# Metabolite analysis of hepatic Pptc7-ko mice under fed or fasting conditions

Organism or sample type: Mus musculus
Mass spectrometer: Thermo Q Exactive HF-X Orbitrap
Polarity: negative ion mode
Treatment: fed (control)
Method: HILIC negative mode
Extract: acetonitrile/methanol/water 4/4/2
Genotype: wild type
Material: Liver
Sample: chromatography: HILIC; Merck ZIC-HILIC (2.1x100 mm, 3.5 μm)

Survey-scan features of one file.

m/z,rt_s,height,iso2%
515.0546,117,4.8e5,-
131.0703,117,2.9e6,-
514.0694,117,6.9e5,-
102.0267,118,4.9e5,-
151.0603,119,1.6e6,-
208.0643,120,3.3e6,-
371.2073,120,1.2e6,-
385.2230,122,2.4e6,-
207.0504,122,7.7e5,-
487.3058,122,5.6e5,-
501.3217,123,5.5e5,-
885.5496,123,3.4e6,-
197.0422,124,2.0e6,-
199.0064,124,1.2e6,-
555.2722,124,1.1e6,-
137.9856,124,1.8e6,-
171.1018,124,1.5e6,-
75.0077,124,1.4e6,-
103.0026,125,8.2e5,-
131.0340,126,2.2e6,-
349.2018,127,1.1e6,-
149.0268,127,4.8e5,-
407.2802,128,2.4e6,-
857.5182,128,1.0e6,-
887.5586,128,7.1e5,-
405.2645,128,2.7e6,-
118.0580,128,1.3e6,-
503.2681,128,1.2e6,-
471.3115,128,1.2e6,-
150.0010,128,1.1e6,-
94.9796,129,3.6e6,-
135.9700,130,2.4e6,-
595.2893,130,1.2e6,-
387.2023,130,9.9e5,-
286.0414,130,8.4e5,-
210.9311,130,6.3e5,-
647.3434,130,4.9e5,-
226.1444,130,1.1e6,-
128.0166,130,7.4e5,-
833.5180,130,5.8e5,-
